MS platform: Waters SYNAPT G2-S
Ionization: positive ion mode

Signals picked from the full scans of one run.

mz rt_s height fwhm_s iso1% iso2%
143.034 91 1.1e3 28 - -
195.912 91 1.0e3 31 - -
341.048 91 9.8e2 15 - -
167.032 91 8.2e2 40 - -
141.959 91 5.9e2 36 - -
365.047 91 4.9e2 20 - -
234.063 91 2.6e2 23 - -
423.087 94 1.8e3 12 - -
155.082 94 1.5e3 15 - -
222.096 94 1.2e3 23 - -
129.014 94 1.0e3 12 - -
123.056 94 6.4e2 24 - -
161.071 99 1.4e3 15 - -
137.988 99 1.3e3 44 - -
339.068 99 1.3e3 12 - -
169.061 102 1.5e3 20 - -
239.140 102 1.5e3 35 - -
131.050 107 1.8e3 32 - -
193.098 107 1.4e3 49 - -
169.072 107 1.1e3 23 - -
243.085 111 1.9e3 49 - -
288.088 111 1.8e3 29 - -
288.123 111 1.8e3 65 - -
287.108 111 1.5e3 29 - -
100.076 111 1.5e3 24 - -
182.118 111 1.5e3 37 - -
256.081 111 1.4e3 13 - -
210.076 111 1.3e3 29 - -
162.092 111 9.7e2 17 - -
183.065 116 1.8e3 42 - -
231.064 116 1.8e3 54 - -
237.087 116 1.8e3 20 - -
413.107 116 1.7e3 29 - -
378.080 116 1.7e3 41 - -
215.140 116 1.6e3 24 - -
244.096 116 1.5e3 37 - -
415.122 116 1.5e3 24 - -
168.102 116 1.4e3 34 - -
179.082 119 1.8e3 29 - -
252.123 119 1.8e3 24 - -
199.096 119 1.8e3 37 - -
293.114 119 1.5e3 41 - -
251.138 119 1.5e3 16 - -
216.067 119 1.3e3 24 - -
290.103 119 1.2e3 54 - -
208.134 119 1.2e3 20 - -
246.113 119 1.2e3 45 - -
280.117 119 1.1e3 29 - -
421.112 119 8.9e2 53 - -
467.190 123 1.8e3 32 - -
161.062 123 1.7e3 20 - -
215.089 123 1.5e3 34 - -
443.155 123 1.4e3 49 - -
452.156 123 1.4e3 24 - -
181.086 128 1.8e3 37 - -
119.050 128 1.8e3 45 - -
437.106 128 1.6e3 41 - -
205.049 128 1.4e3 37 - -
278.103 128 1.4e3 24 - -
121.065 128 1.2e3 89 - -
131.086 131 1.8e3 50 - -
469.204 131 1.7e3 34 - -
276.085 131 1.7e3 37 - -
407.095 131 1.5e3 29 - -
343.137 131 1.3e3 29 - -
275.091 131 1.1e3 37 - -
175.112 131 1.1e3 65 - -
313.162 131 9.3e2 41 - -
322.131 140 1.4e3 29 - -
249.075 144 1.7e3 25 - -
306.136 144 1.7e3 45 - -
293.100 144 8.8e2 20 - -
371.132 148 1.8e3 42 - -
369.118 148 1.6e3 29 - -
195.101 148 1.4e3 29 - -
251.090 148 1.4e3 37 - -
191.144 148 1.1e3 49 - -
253.142 148 1.0e3 29 - -
235.133 148 9.8e2 80 - -
351.140 148 8.5e2 49 - -
297.131 148 8.3e2 36 - -
277.070 148 7.4e2 33 - -
217.086 148 7.4e2 37 - -
209.154 148 6.7e2 37 - -
201.164 148 6.0e2 97 - -
277.106 151 1.8e3 20 - -
291.121 151 1.8e3 50 - -
263.127 151 1.7e3 25 - -
245.118 151 1.6e3 25 - -
345.150 151 1.2e3 29 - -
237.111 151 1.2e3 42 - -
103.055 151 1.1e3 37 - -
217.123 151 1.1e3 65 - -
151.112 151 9.3e2 52 - -
355.100 156 1.7e3 62 - -
471.221 156 1.5e3 65 - -
187.111 156 1.2e3 17 - -
453.172 156 1.2e3 24 - -
280.117 160 1.2e3 28 - -
278.102 160 9.7e2 17 - -
399.165 160 9.3e2 29 - -
163.112 165 1.6e3 42 - -
189.128 165 1.5e3 25 - -
159.118 165 1.2e3 74 - -
161.133 165 1.0e3 57 - -
211.108 165 9.4e2 24 - -
279.094 168 1.7e3 73 - -
237.149 168 5.5e2 57 - -
421.147 173 9.5e2 44 - -
343.135 173 6.3e2 25 - -
187.126 173 5.2e2 32 - -
219.101 176 1.1e3 37 - -
175.076 176 9.7e2 45 - -
251.164 176 6.0e2 40 - -
409.148 180 7.8e2 32 - -
301.077 180 6.3e2 40 - -
319.132 180 5.8e2 20 - -
123.118 180 5.2e2 68 - -
348.148 180 4.4e2 32 - -
211.132 185 1.9e3 45 - -
201.126 185 1.7e3 40 - -
405.116 185 1.1e3 70 - -
467.155 185 1.0e3 49 - -
493.186 185 7.9e2 25 - -
136.932 185 7.7e2 152 - -
116.072 185 7.1e2 32 - -
303.121 185 6.7e2 42 - -
207.068 185 5.7e2 43 - -
407.130 188 1.7e3 17 - -
481.217 188 1.5e3 28 - -
469.168 188 1.5e3 20 - -
147.081 188 1.4e3 21 - -
295.188 188 1.3e3 35 - -
243.121 188 9.5e2 36 - -
306.134 188 8.3e2 24 - -
333.132 188 6.6e2 40 - -
155.086 188 4.9e2 32 - -
449.179 193 1.9e3 28 - -
229.122 193 1.8e3 13 - -
465.173 193 1.0e3 60 - -
337.163 193 8.1e2 32 - -
249.147 193 6.1e2 80 - -
207.112 193 5.4e2 44 - -
311.149 197 1.8e3 35 - -
293.138 197 1.8e3 25 - -
374.254 197 9.4e2 36 - -
275.126 197 7.5e2 43 - -
325.163 197 4.5e2 43 - -
116.976 197 4.2e2 182 - -
261.130 197 3.8e2 40 - -
229.141 201 1.9e3 23 - -
151.040 201 1.2e3 28 - -
260.095 201 6.6e2 37 - -
114.971 201 6.4e2 40 - -
117.960 201 3.5e2 64 - -
349.089 205 1.8e3 25 - -
203.070 205 1.7e3 28 - -
269.138 205 1.6e3 16 - -
225.044 205 1.4e3 20 - -
175.149 205 9.7e2 20 - -
233.154 205 6.2e2 36 - -
401.117 205 6.0e2 28 - -
209.939 205 3.9e2 33 - -
110.009 205 3.8e2 69 - -
253.180 208 1.7e3 32 - -
125.097 208 1.4e3 25 - -
371.167 208 1.1e3 33 - -
122.028 208 5.9e2 41 - -
214.086 208 4.5e2 28 - -
257.082 213 8.6e2 32 - -
401.140 213 7.8e2 28 - -
285.132 213 4.7e2 36 - -
191.107 216 1.9e3 20 - -
365.122 216 1.7e3 16 - -
367.136 216 1.2e3 20 - -
261.111 216 1.1e3 56 - -
267.157 216 1.1e3 40 - -
305.137 216 7.1e2 72 - -
111.044 216 5.0e2 36 - -
141.019 216 4.6e2 43 - -
261.076 216 3.5e2 28 - -
304.158 221 1.7e3 20 - -
307.116 221 1.7e3 25 - -
231.102 221 1.6e3 16 - -
291.130 221 1.6e3 16 - -
287.132 221 1.0e3 25 - -
307.152 221 8.9e2 53 - -
167.918 221 6.2e2 73 - -
253.142 225 1.0e3 25 - -
477.138 225 9.6e2 25 - -
273.111 225 6.9e2 41 - -
165.055 229 1.7e3 28 - -
189.091 229 1.5e3 36 - -
167.107 229 1.1e3 20 - -
305.101 229 6.5e2 56 - -
413.214 229 5.3e2 16 - -
193.050 229 4.9e2 56 - -
309.179 229 4.9e2 33 - -
324.064 229 2.4e2 33 - -
137.060 233 1.8e3 16 - -
223.096 233 1.8e3 23 - -
405.115 233 1.8e3 16 - -
225.111 233 1.8e3 25 - -
421.111 233 1.7e3 16 - -
343.138 233 1.7e3 16 - -
505.130 233 7.7e2 23 - -
114.972 233 7.3e2 33 - -
277.142 233 7.3e2 93 - -
192.949 233 4.6e2 60 - -
165.128 233 3.3e2 20 - -
397.146 236 1.7e3 15 - -
173.133 236 1.5e3 15 - -
126.972 236 1.4e3 246 - -
213.022 236 9.0e2 23 - -
181.121 236 6.7e2 12 - -
245.895 236 5.4e2 68 - -
196.913 236 4.8e2 20 - -
181.933 236 4.7e2 68 - -
179.917 236 3.5e2 32 - -
214.919 236 2.6e2 32 - -
399.162 241 1.9e3 23 - -
469.203 241 9.0e2 36 - -
220.111 241 3.4e2 117 - -
193.918 241 2.3e2 25 - -
111.969 241 2.3e2 32 - -
257.136 245 8.5e2 16 - -
209.928 245 5.4e2 124 - -
133.065 249 1.5e3 16 - -
548.270 249 1.3e3 16 - -
182.058 249 1.2e3 33 - -
287.090 249 1.1e3 16 - -
451.193 249 1.1e3 16 - -
411.127 249 3.3e2 28 - -
457.203 253 1.1e3 48 - -
337.163 253 4.0e2 25 - -
279.159 253 4.0e2 81 - -
473.198 257 1.9e3 28 - -
413.141 257 1.1e3 33 - -
215.127 257 1.0e3 25 - -
245.898 257 4.2e2 23 - -
159.117 261 1.7e3 16 - -
455.186 261 1.6e3 25 - -
409.182 261 1.4e3 20 - -
143.086 261 1.3e3 25 - -
199.149 261 1.1e3 36 - -
141.070 261 8.0e2 36 - -
155.086 261 7.2e2 25 - -
297.112 261 6.6e2 20 - -
373.144 261 5.2e2 20 - -
226.161 261 2.8e2 44 - -
165.128 264 1.8e3 12 - -
201.127 264 1.7e3 20 - -
199.022 264 1.7e3 16 - -
163.112 264 1.7e3 15 - -
177.128 264 1.7e3 23 - -
205.123 264 1.7e3 20 - -
119.086 264 1.6e3 15 - -
147.117 264 1.4e3 15 - -
211.111 264 1.4e3 16 - -
131.086 264 1.3e3 20 - -
128.063 264 1.3e3 15 - -
203.070 264 1.3e3 20 - -
145.016 264 1.3e3 23 - -
344.243 264 1.2e3 28 - -
109.102 264 1.1e3 28 - -
157.102 264 1.1e3 25 - -
189.127 264 9.4e2 15 - -
183.117 264 9.3e2 28 - -
235.096 264 9.0e2 20 - -
187.112 264 9.0e2 20 - -
453.210 264 8.9e2 28 - -
281.137 264 8.3e2 12 - -
115.055 264 7.8e2 25 - -
181.123 264 7.4e2 33 - -
207.139 264 7.2e2 28 - -
496.070 264 6.6e2 28 - -
201.092 264 6.6e2 25 - -
297.167 264 4.9e2 48 - -
110.976 264 4.5e2 33 - -
171.117 264 4.0e2 25 - -
181.103 264 3.8e2 36 - -
236.167 264 3.0e2 40 - -
279.124 264 2.8e2 23 - -
137.060 269 9.2e2 13 - -
101.940 269 4.0e2 100 - -
354.228 273 1.8e3 25 - -
159.957 273 9.6e2 185 - -
233.154 273 8.9e2 23 - -
460.100 273 7.7e2 16 - -
387.160 273 4.3e2 51 - -
193.132 273 3.8e2 96 - -
261.131 273 3.3e2 56 - -
235.133 277 1.6e3 16 - -
291.120 277 1.3e3 16 - -
147.081 277 8.9e2 20 - -
179.918 277 3.2e2 72 - -
453.204 281 3.5e2 23 - -
123.117 281 3.3e2 31 - -
165.091 286 1.3e3 51 - -
167.918 286 7.3e2 76 - -
209.939 286 5.8e2 112 - -
307.151 286 5.3e2 40 - -
237.076 286 3.3e2 36 - -
166.959 286 2.7e2 51 - -
177.959 286 1.9e2 56 - -
163.076 289 1.6e3 20 - -
268.910 289 1.4e3 87 - -
223.907 289 5.2e2 144 - -
237.935 289 5.2e2 56 - -
141.128 289 4.4e2 32 - -
214.918 289 3.1e2 44 - -
287.918 289 1.8e2 61 - -
213.110 292 3.7e2 20 - -
227.885 292 2.4e2 39 - -
247.891 292 2.2e2 48 - -
191.107 297 1.7e3 20 - -
149.097 297 1.2e3 23 - -
141.959 297 1.2e3 161 - -
117.935 297 1.1e3 68 - -
121.102 297 7.8e2 20 - -
245.894 297 6.7e2 87 - -
131.951 297 5.6e2 184 - -
184.885 297 5.4e2 40 - -
129.070 297 4.9e2 51 - -
325.110 297 4.1e2 33 - -
171.100 297 3.5e2 36 - -
213.923 297 3.0e2 52 - -
225.110 297 2.8e2 39 - -
172.071 297 2.6e2 36 - -
138.964 297 2.5e2 44 - -
279.864 297 2.5e2 23 - -
201.888 297 2.3e2 33 - -
149.907 297 2.0e2 44 - -
190.934 301 1.9e3 89 - -
289.103 301 1.6e3 16 - -
181.086 301 1.5e3 41 - -
168.102 301 1.1e3 36 - -
251.163 301 9.8e2 20 - -
236.939 301 9.7e2 91 - -
130.967 301 8.5e2 68 - -
142.967 301 8.1e2 186 - -
325.068 301 7.9e2 31 - -
131.086 301 7.8e2 21 - -
177.055 301 7.3e2 23 - -
245.165 301 5.8e2 28 - -
108.081 301 5.6e2 31 - -
250.900 301 5.4e2 79 - -
429.239 301 5.4e2 36 - -
301.058 301 4.9e2 23 - -
120.082 301 3.7e2 44 - -
469.171 301 3.7e2 28 - -
130.009 301 2.2e2 51 - -
158.003 301 2.2e2 39 - -
208.944 305 8.4e2 72 - -
144.993 305 8.2e2 189 - -
131.050 305 5.4e2 39 - -
346.182 305 4.1e2 28 - -
103.957 305 2.6e2 49 - -
185.132 305 2.4e2 28 - -
245.082 309 5.8e2 31 - -
188.938 309 2.1e2 28 - -
299.200 313 1.8e3 15 - -
271.206 313 1.5e3 31 - -
383.134 313 1.2e3 15 - -
370.222 313 1.2e3 20 - -
253.195 313 1.1e3 23 - -
158.962 313 9.3e2 182 - -
124.956 313 5.1e2 15 - -
286.922 313 4.5e2 20 - -
197.912 313 3.3e2 33 - -
309.937 313 2.9e2 56 - -
306.190 317 1.3e3 44 - -
235.170 317 1.1e3 20 - -
151.923 317 1.0e3 189 - -
217.159 317 1.0e3 12 - -
112.956 317 8.6e2 205 - -
149.024 317 4.1e2 56 - -
343.134 317 2.9e2 15 - -
222.959 317 2.2e2 31 - -
309.132 317 2.1e2 33 - -
239.059 320 1.2e3 40 - -
218.928 320 1.1e3 104 - -
245.077 320 7.5e2 48 - -
147.081 320 7.0e2 20 - -
331.211 320 5.2e2 36 - -
229.086 325 1.9e3 16 - -
407.132 325 1.0e3 20 - -
196.914 325 4.3e2 72 - -
385.150 325 3.8e2 28 - -
115.055 328 1.6e3 16 - -
485.140 328 1.6e3 23 - -
175.076 328 1.0e3 31 - -
193.917 328 3.4e2 56 - -
137.965 328 3.1e2 61 - -
401.178 333 1.8e3 20 - -
473.198 333 1.6e3 40 - -
107.049 333 7.8e2 28 - -
191.941 333 7.3e2 109 - -
156.043 333 4.2e2 135 - -
199.181 333 4.0e2 48 - -
